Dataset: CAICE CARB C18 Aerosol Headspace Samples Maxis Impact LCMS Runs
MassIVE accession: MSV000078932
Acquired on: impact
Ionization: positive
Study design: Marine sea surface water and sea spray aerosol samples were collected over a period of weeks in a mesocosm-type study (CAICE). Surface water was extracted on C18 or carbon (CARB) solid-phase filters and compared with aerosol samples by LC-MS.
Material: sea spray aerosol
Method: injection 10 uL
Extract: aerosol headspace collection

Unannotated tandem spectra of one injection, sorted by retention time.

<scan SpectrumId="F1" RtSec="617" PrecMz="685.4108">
<msms>
  <pt mz="519.2658" intensity="100"/>
  <pt mz="520.2685" intensity="76"/>
  <pt mz="683.4118" intensity="53"/>
  <pt mz="667.5325" intensity="50"/>
  <pt mz="221.1318" intensity="48"/>
  <pt mz="62.8905" intensity="46"/>
  <pt mz="458.8389" intensity="46"/>
  <pt mz="322.9146" intensity="44"/>
  <pt mz="186.8927" intensity="42"/>
  <pt mz="189.1423" intensity="41"/>
  <pt mz="359.3702" intensity="38"/>
  <pt mz="362.9073" intensity="38"/>
  <pt mz="609.2068" intensity="38"/>
  <pt mz="133.0857" intensity="38"/>
  <pt mz="602.4083" intensity="38"/>
  <pt mz="647.3741" intensity="38"/>
  <pt mz="683.5498" intensity="38"/>
  <pt mz="609.9138" intensity="37"/>
  <pt mz="371.2588" intensity="36"/>
  <pt mz="304.2391" intensity="35"/>
  <pt mz="601.4800" intensity="34"/>
  <pt mz="603.3213" intensity="34"/>
  <pt mz="141.0899" intensity="33"/>
  <pt mz="359.1026" intensity="33"/>
  <pt mz="445.7163" intensity="33"/>
  <pt mz="507.8859" intensity="33"/>
  <pt mz="337.1001" intensity="32"/>
  <pt mz="429.0607" intensity="32"/>
</msms>
</scan>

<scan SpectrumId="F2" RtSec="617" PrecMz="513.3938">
<msms>
  <pt mz="147.0902" intensity="100"/>
  <pt mz="511.3887" intensity="72"/>
  <pt mz="184.8847" intensity="64"/>
  <pt mz="105.0079" intensity="48"/>
  <pt mz="265.0746" intensity="48"/>
  <pt mz="186.9977" intensity="47"/>
  <pt mz="429.2201" intensity="47"/>
  <pt mz="269.0126" intensity="46"/>
  <pt mz="304.8950" intensity="44"/>
  <pt mz="323.1505" intensity="43"/>
  <pt mz="426.3505" intensity="43"/>
  <pt mz="184.9053" intensity="42"/>
  <pt mz="318.0872" intensity="42"/>
  <pt mz="238.1062" intensity="38"/>
  <pt mz="337.1695" intensity="37"/>
  <pt mz="421.0701" intensity="37"/>
  <pt mz="266.9006" intensity="37"/>
  <pt mz="129.9817" intensity="36"/>
  <pt mz="233.8843" intensity="36"/>
  <pt mz="188.0009" intensity="35"/>
  <pt mz="511.4819" intensity="35"/>
  <pt mz="224.8765" intensity="34"/>
  <pt mz="267.9026" intensity="32"/>
  <pt mz="447.2921" intensity="32"/>
  <pt mz="269.0060" intensity="31"/>
  <pt mz="346.7931" intensity="30"/>
  <pt mz="361.1631" intensity="29"/>
  <pt mz="510.5783" intensity="29"/>
</msms>
</scan>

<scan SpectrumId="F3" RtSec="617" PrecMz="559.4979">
<msms>
  <pt mz="557.4343" intensity="100"/>
  <pt mz="473.3365" intensity="18"/>
  <pt mz="520.2733" intensity="17"/>
  <pt mz="147.0906" intensity="14"/>
  <pt mz="443.0335" intensity="13"/>
  <pt mz="229.9173" intensity="12"/>
  <pt mz="335.0586" intensity="12"/>
  <pt mz="519.2548" intensity="12"/>
  <pt mz="175.1249" intensity="12"/>
  <pt mz="246.8912" intensity="12"/>
  <pt mz="129.9897" intensity="11"/>
  <pt mz="306.3621" intensity="11"/>
  <pt mz="415.3929" intensity="11"/>
  <pt mz="557.3737" intensity="11"/>
  <pt mz="557.2379" intensity="10"/>
  <pt mz="313.2328" intensity="10"/>
  <pt mz="332.8600" intensity="10"/>
  <pt mz="395.2385" intensity="10"/>
  <pt mz="467.8106" intensity="10"/>
  <pt mz="165.7945" intensity="10"/>
  <pt mz="479.9051" intensity="9"/>
  <pt mz="308.9467" intensity="9"/>
  <pt mz="337.1147" intensity="9"/>
  <pt mz="337.1439" intensity="9"/>
  <pt mz="472.9645" intensity="9"/>
  <pt mz="481.0384" intensity="9"/>
  <pt mz="227.8684" intensity="9"/>
  <pt mz="305.8228" intensity="9"/>
</msms>
</scan>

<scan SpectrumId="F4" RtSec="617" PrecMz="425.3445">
<msms>
  <pt mz="344.1343" intensity="100"/>
  <pt mz="203.1179" intensity="96"/>
  <pt mz="343.1283" intensity="96"/>
  <pt mz="184.1112" intensity="95"/>
  <pt mz="153.0591" intensity="91"/>
  <pt mz="177.0142" intensity="85"/>
  <pt mz="280.1071" intensity="84"/>
  <pt mz="280.0805" intensity="80"/>
  <pt mz="346.2859" intensity="80"/>
  <pt mz="273.1681" intensity="75"/>
  <pt mz="262.1401" intensity="73"/>
  <pt mz="423.2806" intensity="73"/>
  <pt mz="288.8983" intensity="69"/>
  <pt mz="297.2009" intensity="69"/>
  <pt mz="347.6602" intensity="65"/>
  <pt mz="255.1424" intensity="64"/>
  <pt mz="345.1434" intensity="64"/>
  <pt mz="423.1931" intensity="64"/>
  <pt mz="284.9269" intensity="62"/>
  <pt mz="250.8786" intensity="60"/>
  <pt mz="184.8999" intensity="58"/>
  <pt mz="385.1734" intensity="56"/>
  <pt mz="423.4320" intensity="56"/>
  <pt mz="343.1955" intensity="53"/>
  <pt mz="330.2456" intensity="51"/>
  <pt mz="167.0078" intensity="44"/>
  <pt mz="295.7354" intensity="36"/>
</msms>
</scan>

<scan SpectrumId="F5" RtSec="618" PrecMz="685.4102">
<msms>
  <pt mz="519.2606" intensity="100"/>
  <pt mz="497.2841" intensity="53"/>
  <pt mz="679.0977" intensity="43"/>
  <pt mz="606.4116" intensity="42"/>
  <pt mz="296.8510" intensity="36"/>
  <pt mz="221.1345" intensity="34"/>
  <pt mz="129.9838" intensity="34"/>
  <pt mz="433.0154" intensity="33"/>
  <pt mz="537.8619" intensity="33"/>
  <pt mz="186.9850" intensity="32"/>
  <pt mz="568.0342" intensity="32"/>
  <pt mz="683.3069" intensity="32"/>
  <pt mz="431.9071" intensity="32"/>
  <pt mz="572.8645" intensity="32"/>
  <pt mz="575.5378" intensity="31"/>
  <pt mz="529.0709" intensity="30"/>
  <pt mz="626.3817" intensity="30"/>
  <pt mz="683.4557" intensity="30"/>
  <pt mz="683.5513" intensity="30"/>
  <pt mz="293.8470" intensity="29"/>
  <pt mz="609.4368" intensity="29"/>
  <pt mz="343.1256" intensity="28"/>
  <pt mz="431.0727" intensity="28"/>
  <pt mz="611.5201" intensity="28"/>
  <pt mz="607.1954" intensity="27"/>
  <pt mz="498.8107" intensity="27"/>
  <pt mz="553.3105" intensity="27"/>
  <pt mz="605.4375" intensity="27"/>
</msms>
</scan>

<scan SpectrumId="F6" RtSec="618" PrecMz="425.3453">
<msms>
  <pt mz="423.2106" intensity="100"/>
  <pt mz="261.1456" intensity="66"/>
  <pt mz="203.0185" intensity="64"/>
  <pt mz="284.8159" intensity="62"/>
  <pt mz="251.1965" intensity="61"/>
  <pt mz="164.9402" intensity="53"/>
  <pt mz="343.1328" intensity="52"/>
  <pt mz="321.2578" intensity="51"/>
  <pt mz="386.1868" intensity="51"/>
  <pt mz="292.1212" intensity="48"/>
  <pt mz="242.8456" intensity="46"/>
  <pt mz="247.1035" intensity="46"/>
  <pt mz="285.1415" intensity="46"/>
  <pt mz="331.2760" intensity="46"/>
  <pt mz="185.8799" intensity="45"/>
  <pt mz="240.9867" intensity="45"/>
  <pt mz="333.2479" intensity="45"/>
  <pt mz="398.0720" intensity="45"/>
  <pt mz="343.2136" intensity="44"/>
  <pt mz="317.2079" intensity="43"/>
  <pt mz="217.8906" intensity="40"/>
  <pt mz="271.0946" intensity="40"/>
  <pt mz="423.0388" intensity="39"/>
  <pt mz="184.8943" intensity="38"/>
  <pt mz="282.1674" intensity="33"/>
  <pt mz="320.9447" intensity="31"/>
  <pt mz="385.1803" intensity="31"/>
  <pt mz="151.9730" intensity="29"/>
</msms>
</scan>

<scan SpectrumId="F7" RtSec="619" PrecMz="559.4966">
<msms>
  <pt mz="557.4384" intensity="100"/>
  <pt mz="226.8936" intensity="21"/>
  <pt mz="403.2226" intensity="19"/>
  <pt mz="293.9868" intensity="17"/>
  <pt mz="402.3566" intensity="17"/>
  <pt mz="449.2874" intensity="16"/>
  <pt mz="133.0856" intensity="16"/>
  <pt mz="205.9189" intensity="16"/>
  <pt mz="481.3301" intensity="16"/>
  <pt mz="391.1787" intensity="16"/>
  <pt mz="477.0467" intensity="15"/>
  <pt mz="273.1119" intensity="15"/>
  <pt mz="394.3331" intensity="14"/>
  <pt mz="183.8925" intensity="14"/>
  <pt mz="330.9033" intensity="14"/>
  <pt mz="388.3638" intensity="14"/>
  <pt mz="556.4724" intensity="13"/>
  <pt mz="175.1247" intensity="13"/>
  <pt mz="557.3810" intensity="13"/>
  <pt mz="412.8591" intensity="12"/>
  <pt mz="430.3092" intensity="12"/>
  <pt mz="503.3690" intensity="12"/>
  <pt mz="360.0977" intensity="12"/>
  <pt mz="284.8125" intensity="12"/>
  <pt mz="508.5577" intensity="12"/>
  <pt mz="557.0167" intensity="11"/>
  <pt mz="263.1708" intensity="11"/>
  <pt mz="281.9904" intensity="11"/>
</msms>
</scan>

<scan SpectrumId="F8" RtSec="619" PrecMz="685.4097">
<msms>
  <pt mz="520.2569" intensity="100"/>
  <pt mz="683.4323" intensity="64"/>
  <pt mz="519.2642" intensity="56"/>
  <pt mz="225.0466" intensity="54"/>
  <pt mz="175.1197" intensity="49"/>
  <pt mz="104.9996" intensity="48"/>
  <pt mz="288.0438" intensity="42"/>
  <pt mz="428.3897" intensity="41"/>
  <pt mz="253.8450" intensity="39"/>
  <pt mz="602.2767" intensity="39"/>
  <pt mz="683.5331" intensity="39"/>
  <pt mz="327.0805" intensity="37"/>
  <pt mz="638.1080" intensity="37"/>
  <pt mz="383.2709" intensity="36"/>
  <pt mz="605.4237" intensity="36"/>
  <pt mz="385.1692" intensity="35"/>
  <pt mz="612.8347" intensity="35"/>
  <pt mz="357.1383" intensity="33"/>
  <pt mz="147.1004" intensity="32"/>
  <pt mz="587.3392" intensity="32"/>
  <pt mz="682.4141" intensity="32"/>
  <pt mz="111.0447" intensity="31"/>
  <pt mz="439.0204" intensity="31"/>
  <pt mz="521.2834" intensity="31"/>
  <pt mz="399.8640" intensity="30"/>
  <pt mz="419.2686" intensity="30"/>
  <pt mz="457.3239" intensity="30"/>
  <pt mz="552.4182" intensity="30"/>
</msms>
</scan>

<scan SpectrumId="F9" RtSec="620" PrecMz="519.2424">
<msms>
  <pt mz="517.3686" intensity="100"/>
  <pt mz="516.3469" intensity="42"/>
  <pt mz="133.0790" intensity="37"/>
  <pt mz="186.8985" intensity="35"/>
  <pt mz="265.1624" intensity="35"/>
  <pt mz="129.9932" intensity="34"/>
  <pt mz="148.0922" intensity="34"/>
  <pt mz="184.8948" intensity="34"/>
  <pt mz="208.8778" intensity="31"/>
  <pt mz="267.8863" intensity="31"/>
  <pt mz="299.2068" intensity="30"/>
  <pt mz="300.2499" intensity="30"/>
  <pt mz="517.4561" intensity="28"/>
  <pt mz="147.0923" intensity="28"/>
  <pt mz="174.1213" intensity="28"/>
  <pt mz="439.2458" intensity="27"/>
  <pt mz="259.0103" intensity="26"/>
  <pt mz="354.1161" intensity="26"/>
  <pt mz="517.3007" intensity="26"/>
  <pt mz="357.1762" intensity="25"/>
  <pt mz="367.8265" intensity="25"/>
  <pt mz="477.2651" intensity="25"/>
  <pt mz="516.4280" intensity="25"/>
  <pt mz="405.2187" intensity="25"/>
  <pt mz="413.8709" intensity="25"/>
  <pt mz="74.9808" intensity="24"/>
  <pt mz="409.2759" intensity="24"/>
  <pt mz="340.2368" intensity="23"/>
</msms>
</scan>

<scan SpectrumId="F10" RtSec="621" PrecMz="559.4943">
<msms>
  <pt mz="557.4445" intensity="100"/>
  <pt mz="360.0420" intensity="14"/>
  <pt mz="553.4569" intensity="13"/>
  <pt mz="142.9386" intensity="12"/>
  <pt mz="393.2670" intensity="12"/>
  <pt mz="483.5721" intensity="11"/>
  <pt mz="519.2688" intensity="11"/>
  <pt mz="189.0168" intensity="11"/>
  <pt mz="394.0403" intensity="10"/>
  <pt mz="315.1891" intensity="10"/>
  <pt mz="371.1559" intensity="10"/>
  <pt mz="531.4030" intensity="10"/>
  <pt mz="250.0009" intensity="10"/>
  <pt mz="264.0044" intensity="10"/>
  <pt mz="284.8199" intensity="10"/>
  <pt mz="292.8906" intensity="9"/>
  <pt mz="409.0868" intensity="9"/>
  <pt mz="225.8889" intensity="9"/>
  <pt mz="242.8493" intensity="9"/>
  <pt mz="266.9010" intensity="9"/>
  <pt mz="517.3369" intensity="9"/>
  <pt mz="254.2320" intensity="9"/>
  <pt mz="556.8398" intensity="9"/>
  <pt mz="397.7834" intensity="9"/>
  <pt mz="304.9371" intensity="8"/>
  <pt mz="391.2347" intensity="8"/>
  <pt mz="473.3675" intensity="8"/>
  <pt mz="129.9909" intensity="8"/>
</msms>
</scan>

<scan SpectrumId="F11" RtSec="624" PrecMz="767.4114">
<msms>
  <pt mz="685.4315" intensity="100"/>
  <pt mz="686.4487" intensity="63"/>
  <pt mz="687.4489" intensity="28"/>
  <pt mz="102.1272" intensity="12"/>
  <pt mz="108.0807" intensity="12"/>
  <pt mz="727.5050" intensity="9"/>
  <pt mz="415.2272" intensity="9"/>
  <pt mz="519.2766" intensity="9"/>
  <pt mz="686.5612" intensity="9"/>
  <pt mz="599.9467" intensity="8"/>
  <pt mz="674.0818" intensity="7"/>
  <pt mz="325.0985" intensity="7"/>
  <pt mz="329.9534" intensity="7"/>
  <pt mz="685.9413" intensity="7"/>
  <pt mz="269.0722" intensity="6"/>
  <pt mz="736.0259" intensity="6"/>
  <pt mz="520.2583" intensity="6"/>
  <pt mz="674.9701" intensity="6"/>
  <pt mz="684.2237" intensity="6"/>
  <pt mz="533.3529" intensity="6"/>
  <pt mz="646.3684" intensity="6"/>
  <pt mz="483.9043" intensity="6"/>
  <pt mz="674.0405" intensity="6"/>
  <pt mz="678.1253" intensity="6"/>
  <pt mz="326.8506" intensity="5"/>
  <pt mz="685.0614" intensity="5"/>
  <pt mz="587.5518" intensity="5"/>
  <pt mz="690.2449" intensity="5"/>
</msms>
</scan>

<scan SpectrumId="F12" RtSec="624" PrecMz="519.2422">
<msms>
  <pt mz="517.3694" intensity="100"/>
  <pt mz="357.1437" intensity="30"/>
  <pt mz="363.1633" intensity="30"/>
  <pt mz="291.2864" intensity="21"/>
  <pt mz="440.8268" intensity="20"/>
  <pt mz="269.0037" intensity="20"/>
  <pt mz="321.1486" intensity="18"/>
  <pt mz="200.8600" intensity="17"/>
  <pt mz="184.8888" intensity="17"/>
  <pt mz="489.0712" intensity="17"/>
  <pt mz="308.1193" intensity="16"/>
  <pt mz="349.1788" intensity="16"/>
  <pt mz="505.2816" intensity="16"/>
  <pt mz="516.4443" intensity="16"/>
  <pt mz="437.2184" intensity="16"/>
  <pt mz="364.1552" intensity="16"/>
  <pt mz="365.2337" intensity="16"/>
  <pt mz="516.3377" intensity="16"/>
  <pt mz="517.7214" intensity="16"/>
  <pt mz="124.9372" intensity="14"/>
  <pt mz="281.1835" intensity="13"/>
  <pt mz="445.3433" intensity="13"/>
  <pt mz="503.3256" intensity="13"/>
  <pt mz="509.9456" intensity="13"/>
  <pt mz="516.4100" intensity="12"/>
  <pt mz="251.0490" intensity="12"/>
  <pt mz="437.9880" intensity="11"/>
  <pt mz="510.0758" intensity="10"/>
</msms>
</scan>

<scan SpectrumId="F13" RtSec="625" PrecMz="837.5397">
<msms>
  <pt mz="175.1234" intensity="100"/>
  <pt mz="176.1236" intensity="21"/>
  <pt mz="175.1580" intensity="10"/>
  <pt mz="131.0575" intensity="9"/>
  <pt mz="174.1370" intensity="8"/>
  <pt mz="175.0436" intensity="6"/>
  <pt mz="173.1046" intensity="6"/>
  <pt mz="534.9340" intensity="5"/>
  <pt mz="89.0670" intensity="5"/>
  <pt mz="385.2788" intensity="5"/>
  <pt mz="269.0070" intensity="5"/>
  <pt mz="685.4419" intensity="5"/>
  <pt mz="686.4258" intensity="5"/>
  <pt mz="176.1028" intensity="5"/>
  <pt mz="638.1647" intensity="5"/>
  <pt mz="837.5424" intensity="5"/>
  <pt mz="779.3970" intensity="4"/>
  <pt mz="176.1978" intensity="4"/>
  <pt mz="701.4285" intensity="4"/>
</msms>
</scan>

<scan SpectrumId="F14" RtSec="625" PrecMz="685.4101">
<msms>
  <pt mz="519.2791" intensity="100"/>
  <pt mz="122.0974" intensity="73"/>
  <pt mz="665.4495" intensity="72"/>
  <pt mz="497.2924" intensity="67"/>
  <pt mz="609.3997" intensity="63"/>
  <pt mz="303.6886" intensity="60"/>
  <pt mz="455.8674" intensity="60"/>
  <pt mz="467.4634" intensity="52"/>
  <pt mz="645.5757" intensity="52"/>
  <pt mz="496.2747" intensity="51"/>
  <pt mz="557.9578" intensity="51"/>
  <pt mz="579.8942" intensity="51"/>
  <pt mz="467.3216" intensity="50"/>
  <pt mz="566.1515" intensity="50"/>
  <pt mz="597.8597" intensity="50"/>
  <pt mz="680.0228" intensity="50"/>
  <pt mz="681.4030" intensity="48"/>
  <pt mz="682.4341" intensity="48"/>
  <pt mz="542.3420" intensity="47"/>
  <pt mz="565.1016" intensity="47"/>
  <pt mz="428.0779" intensity="46"/>
  <pt mz="460.1700" intensity="46"/>
  <pt mz="646.6271" intensity="46"/>
</msms>
</scan>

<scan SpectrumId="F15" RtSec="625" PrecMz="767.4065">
<msms>
  <pt mz="685.4429" intensity="100"/>
  <pt mz="686.4400" intensity="66"/>
  <pt mz="687.4476" intensity="19"/>
  <pt mz="102.1273" intensity="12"/>
  <pt mz="359.8915" intensity="7"/>
  <pt mz="685.6558" intensity="6"/>
  <pt mz="569.0652" intensity="6"/>
  <pt mz="535.9194" intensity="6"/>
  <pt mz="374.8856" intensity="5"/>
  <pt mz="625.3890" intensity="5"/>
  <pt mz="108.0808" intensity="5"/>
  <pt mz="686.5621" intensity="5"/>
  <pt mz="682.6494" intensity="5"/>
  <pt mz="688.4468" intensity="5"/>
  <pt mz="685.7339" intensity="5"/>
  <pt mz="604.7891" intensity="4"/>
  <pt mz="407.1389" intensity="4"/>
  <pt mz="679.8310" intensity="4"/>
  <pt mz="686.8488" intensity="4"/>
  <pt mz="679.5822" intensity="4"/>
  <pt mz="691.2335" intensity="4"/>
  <pt mz="684.8125" intensity="4"/>
  <pt mz="698.8669" intensity="4"/>
</msms>
</scan>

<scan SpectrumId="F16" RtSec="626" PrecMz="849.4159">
<msms>
  <pt mz="685.4384" intensity="100"/>
  <pt mz="686.4311" intensity="86"/>
  <pt mz="687.4389" intensity="28"/>
  <pt mz="104.9905" intensity="16"/>
  <pt mz="189.1366" intensity="11"/>
  <pt mz="186.9991" intensity="11"/>
  <pt mz="767.4194" intensity="10"/>
  <pt mz="580.8140" intensity="9"/>
  <pt mz="688.4537" intensity="9"/>
  <pt mz="847.0895" intensity="9"/>
  <pt mz="105.9986" intensity="8"/>
  <pt mz="763.0735" intensity="8"/>
  <pt mz="186.2247" intensity="8"/>
  <pt mz="677.9191" intensity="7"/>
  <pt mz="629.1094" intensity="7"/>
  <pt mz="430.0963" intensity="7"/>
  <pt mz="589.3422" intensity="7"/>
  <pt mz="668.9553" intensity="7"/>
  <pt mz="685.6046" intensity="6"/>
  <pt mz="687.2449" intensity="6"/>
  <pt mz="847.1474" intensity="6"/>
  <pt mz="700.8344" intensity="6"/>
  <pt mz="703.4164" intensity="6"/>
  <pt mz="682.1714" intensity="5"/>
  <pt mz="687.1745" intensity="5"/>
  <pt mz="686.3277" intensity="5"/>
  <pt mz="682.8988" intensity="5"/>
  <pt mz="686.2548" intensity="5"/>
</msms>
</scan>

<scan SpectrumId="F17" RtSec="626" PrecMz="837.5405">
<msms>
  <pt mz="175.1228" intensity="100"/>
  <pt mz="176.1265" intensity="31"/>
  <pt mz="686.4336" intensity="15"/>
  <pt mz="687.4355" intensity="10"/>
  <pt mz="145.0769" intensity="9"/>
  <pt mz="151.0340" intensity="8"/>
  <pt mz="132.0694" intensity="8"/>
  <pt mz="144.9883" intensity="8"/>
  <pt mz="647.5681" intensity="7"/>
  <pt mz="318.9753" intensity="7"/>
  <pt mz="742.4068" intensity="7"/>
  <pt mz="175.0306" intensity="7"/>
  <pt mz="474.9745" intensity="6"/>
  <pt mz="184.8985" intensity="6"/>
  <pt mz="685.5829" intensity="6"/>
  <pt mz="698.9773" intensity="6"/>
  <pt mz="786.0576" intensity="6"/>
  <pt mz="835.4269" intensity="6"/>
  <pt mz="685.4504" intensity="6"/>
  <pt mz="247.9581" intensity="5"/>
  <pt mz="733.5634" intensity="5"/>
  <pt mz="428.9835" intensity="5"/>
  <pt mz="455.9862" intensity="5"/>
  <pt mz="764.3100" intensity="5"/>
  <pt mz="291.8749" intensity="4"/>
</msms>
</scan>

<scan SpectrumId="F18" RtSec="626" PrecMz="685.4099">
<msms>
  <pt mz="609.4071" intensity="100"/>
</msms>
</scan>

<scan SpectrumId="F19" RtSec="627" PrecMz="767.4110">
<msms>
  <pt mz="685.4390" intensity="100"/>
  <pt mz="686.4495" intensity="50"/>
  <pt mz="687.4406" intensity="13"/>
  <pt mz="685.5355" intensity="6"/>
  <pt mz="704.4578" intensity="5"/>
  <pt mz="764.2141" intensity="5"/>
  <pt mz="377.9655" intensity="4"/>
</msms>
</scan>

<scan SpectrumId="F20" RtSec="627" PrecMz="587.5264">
<msms>
  <pt mz="129.9846" intensity="100"/>
  <pt mz="585.5406" intensity="74"/>
  <pt mz="187.9937" intensity="63"/>
  <pt mz="446.8950" intensity="63"/>
  <pt mz="585.3823" intensity="63"/>
  <pt mz="501.3932" intensity="61"/>
  <pt mz="585.4431" intensity="59"/>
  <pt mz="296.0825" intensity="57"/>
  <pt mz="483.3728" intensity="57"/>
  <pt mz="543.1530" intensity="57"/>
  <pt mz="269.0016" intensity="56"/>
  <pt mz="580.3412" intensity="56"/>
  <pt mz="446.1722" intensity="54"/>
  <pt mz="385.1945" intensity="46"/>
  <pt mz="529.8842" intensity="44"/>
  <pt mz="530.4794" intensity="41"/>
</msms>
</scan>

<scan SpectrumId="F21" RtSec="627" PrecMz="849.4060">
<msms>
  <pt mz="685.4418" intensity="100"/>
  <pt mz="686.4468" intensity="49"/>
  <pt mz="687.4408" intensity="13"/>
  <pt mz="186.9989" intensity="11"/>
  <pt mz="685.5744" intensity="6"/>
  <pt mz="686.0443" intensity="5"/>
  <pt mz="104.9925" intensity="5"/>
  <pt mz="186.1279" intensity="4"/>
  <pt mz="61.0606" intensity="4"/>
  <pt mz="191.1176" intensity="4"/>
</msms>
</scan>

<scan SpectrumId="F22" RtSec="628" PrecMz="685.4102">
<msms>
  <pt mz="609.4039" intensity="100"/>
</msms>
</scan>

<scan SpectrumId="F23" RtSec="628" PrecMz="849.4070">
<msms>
  <pt mz="685.4401" intensity="100"/>
  <pt mz="686.4447" intensity="46"/>
  <pt mz="186.9957" intensity="15"/>
  <pt mz="687.4490" intensity="14"/>
  <pt mz="104.9911" intensity="5"/>
  <pt mz="613.7054" intensity="5"/>
  <pt mz="688.4390" intensity="5"/>
  <pt mz="684.3444" intensity="5"/>
  <pt mz="656.3042" intensity="4"/>
  <pt mz="680.3215" intensity="4"/>
</msms>
</scan>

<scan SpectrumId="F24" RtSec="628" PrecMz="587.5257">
<msms>
  <pt mz="543.1479" intensity="100"/>
  <pt mz="585.4356" intensity="64"/>
  <pt mz="177.0472" intensity="46"/>
  <pt mz="317.9475" intensity="42"/>
  <pt mz="542.4417" intensity="39"/>
  <pt mz="129.9826" intensity="38"/>
  <pt mz="296.9630" intensity="38"/>
  <pt mz="285.8192" intensity="36"/>
  <pt mz="545.8470" intensity="35"/>
  <pt mz="544.1196" intensity="34"/>
  <pt mz="415.0716" intensity="32"/>
  <pt mz="463.1972" intensity="31"/>
  <pt mz="318.9944" intensity="30"/>
  <pt mz="545.4239" intensity="29"/>
  <pt mz="502.3831" intensity="26"/>
  <pt mz="397.1315" intensity="26"/>
  <pt mz="584.5079" intensity="21"/>
  <pt mz="530.0499" intensity="19"/>
  <pt mz="546.3717" intensity="19"/>
  <pt mz="581.4110" intensity="18"/>
  <pt mz="484.2746" intensity="17"/>
  <pt mz="515.0446" intensity="16"/>
</msms>
</scan>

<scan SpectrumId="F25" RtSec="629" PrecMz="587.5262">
<msms>
  <pt mz="533.4855" intensity="100"/>
  <pt mz="397.2669" intensity="96"/>
  <pt mz="323.0246" intensity="92"/>
  <pt mz="343.2206" intensity="92"/>
  <pt mz="186.9977" intensity="90"/>
  <pt mz="279.9698" intensity="86"/>
  <pt mz="443.9377" intensity="84"/>
  <pt mz="368.7145" intensity="82"/>
  <pt mz="528.8657" intensity="82"/>
  <pt mz="396.0114" intensity="76"/>
  <pt mz="543.1561" intensity="76"/>
  <pt mz="177.0422" intensity="74"/>
  <pt mz="197.0049" intensity="74"/>
  <pt mz="585.4679" intensity="74"/>
  <pt mz="316.0998" intensity="72"/>
  <pt mz="300.9175" intensity="71"/>
  <pt mz="544.1530" intensity="71"/>
  <pt mz="228.9855" intensity="69"/>
  <pt mz="585.5116" intensity="67"/>
  <pt mz="184.9069" intensity="65"/>
  <pt mz="266.1075" intensity="65"/>
  <pt mz="282.8855" intensity="65"/>
  <pt mz="341.2781" intensity="65"/>
  <pt mz="543.9025" intensity="63"/>
  <pt mz="470.1962" intensity="59"/>
  <pt mz="545.1183" intensity="59"/>
  <pt mz="383.0249" intensity="57"/>
  <pt mz="448.1880" intensity="55"/>
</msms>
</scan>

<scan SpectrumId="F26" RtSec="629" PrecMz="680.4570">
<msms>
  <pt mz="495.2741" intensity="100"/>
  <pt mz="551.3369" intensity="82"/>
  <pt mz="607.4009" intensity="55"/>
  <pt mz="608.4019" intensity="49"/>
  <pt mz="663.4642" intensity="38"/>
  <pt mz="552.3339" intensity="35"/>
  <pt mz="269.0043" intensity="33"/>
  <pt mz="664.4653" intensity="31"/>
  <pt mz="439.2063" intensity="29"/>
  <pt mz="496.2812" intensity="16"/>
  <pt mz="187.0047" intensity="16"/>
  <pt mz="663.5784" intensity="15"/>
  <pt mz="104.9882" intensity="14"/>
  <pt mz="440.2361" intensity="14"/>
  <pt mz="592.2121" intensity="14"/>
  <pt mz="116.0721" intensity="12"/>
  <pt mz="519.2649" intensity="12"/>
  <pt mz="666.4750" intensity="11"/>
  <pt mz="602.6234" intensity="11"/>
  <pt mz="348.8964" intensity="10"/>
  <pt mz="379.2978" intensity="10"/>
  <pt mz="538.2315" intensity="10"/>
  <pt mz="330.2810" intensity="10"/>
  <pt mz="244.9536" intensity="10"/>
  <pt mz="355.1372" intensity="10"/>
  <pt mz="447.7082" intensity="10"/>
  <pt mz="539.8428" intensity="10"/>
  <pt mz="668.7073" intensity="10"/>
</msms>
</scan>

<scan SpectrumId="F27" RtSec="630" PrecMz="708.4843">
<msms>
  <pt mz="607.3990" intensity="100"/>
  <pt mz="551.3365" intensity="85"/>
  <pt mz="495.2734" intensity="75"/>
  <pt mz="663.4608" intensity="66"/>
  <pt mz="608.4073" intensity="41"/>
  <pt mz="552.3403" intensity="32"/>
  <pt mz="664.4638" intensity="32"/>
  <pt mz="496.2750" intensity="30"/>
  <pt mz="439.2092" intensity="24"/>
  <pt mz="665.4672" intensity="12"/>
  <pt mz="609.4062" intensity="10"/>
  <pt mz="440.2130" intensity="7"/>
  <pt mz="553.3401" intensity="6"/>
  <pt mz="497.2808" intensity="5"/>
</msms>
</scan>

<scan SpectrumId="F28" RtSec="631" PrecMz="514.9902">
<msms>
  <pt mz="186.9988" intensity="100"/>
  <pt mz="104.9925" intensity="52"/>
  <pt mz="269.0017" intensity="41"/>
  <pt mz="184.8908" intensity="21"/>
  <pt mz="270.0034" intensity="14"/>
  <pt mz="188.0003" intensity="9"/>
  <pt mz="165.8987" intensity="7"/>
  <pt mz="270.0641" intensity="6"/>
  <pt mz="269.8942" intensity="6"/>
  <pt mz="266.9781" intensity="6"/>
  <pt mz="328.2213" intensity="6"/>
  <pt mz="73.0481" intensity="6"/>
  <pt mz="161.1712" intensity="6"/>
  <pt mz="271.9825" intensity="5"/>
  <pt mz="291.9717" intensity="5"/>
  <pt mz="472.2951" intensity="5"/>
  <pt mz="266.8966" intensity="5"/>
  <pt mz="267.9002" intensity="5"/>
  <pt mz="436.2210" intensity="5"/>
  <pt mz="513.4125" intensity="5"/>
  <pt mz="202.9047" intensity="5"/>
  <pt mz="326.8860" intensity="5"/>
  <pt mz="351.0052" intensity="5"/>
  <pt mz="120.9365" intensity="4"/>
  <pt mz="188.9994" intensity="4"/>
  <pt mz="105.9993" intensity="4"/>
  <pt mz="122.9966" intensity="4"/>
  <pt mz="184.9208" intensity="4"/>
</msms>
</scan>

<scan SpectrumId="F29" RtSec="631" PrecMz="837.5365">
<msms>
  <pt mz="175.1266" intensity="100"/>
  <pt mz="268.9995" intensity="20"/>
  <pt mz="685.4448" intensity="14"/>
  <pt mz="176.1300" intensity="14"/>
  <pt mz="293.9970" intensity="10"/>
  <pt mz="173.0882" intensity="9"/>
  <pt mz="173.1102" intensity="8"/>
  <pt mz="175.0347" intensity="7"/>
  <pt mz="167.8820" intensity="7"/>
  <pt mz="190.0452" intensity="6"/>
  <pt mz="172.1317" intensity="6"/>
  <pt mz="132.0727" intensity="6"/>
  <pt mz="228.9829" intensity="6"/>
  <pt mz="393.0695" intensity="6"/>
  <pt mz="688.4625" intensity="6"/>
  <pt mz="512.9276" intensity="6"/>
  <pt mz="129.9966" intensity="5"/>
  <pt mz="133.0802" intensity="5"/>
  <pt mz="511.2580" intensity="5"/>
  <pt mz="174.1360" intensity="5"/>
  <pt mz="344.8036" intensity="5"/>
  <pt mz="172.1077" intensity="5"/>
  <pt mz="175.1820" intensity="5"/>
  <pt mz="756.8083" intensity="5"/>
  <pt mz="145.0768" intensity="4"/>
  <pt mz="430.9072" intensity="4"/>
  <pt mz="672.4215" intensity="4"/>
  <pt mz="351.0111" intensity="4"/>
</msms>
</scan>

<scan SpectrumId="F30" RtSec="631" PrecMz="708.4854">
<msms>
  <pt mz="607.4000" intensity="100"/>
  <pt mz="551.3386" intensity="97"/>
  <pt mz="495.2751" intensity="83"/>
  <pt mz="663.4642" intensity="77"/>
  <pt mz="664.4681" intensity="43"/>
  <pt mz="552.3398" intensity="42"/>
  <pt mz="608.4041" intensity="38"/>
  <pt mz="496.2768" intensity="26"/>
  <pt mz="439.2124" intensity="21"/>
  <pt mz="609.4064" intensity="13"/>
  <pt mz="665.4729" intensity="10"/>
  <pt mz="553.3466" intensity="9"/>
  <pt mz="383.1464" intensity="7"/>
  <pt mz="440.2195" intensity="6"/>
  <pt mz="497.2865" intensity="5"/>
</msms>
</scan>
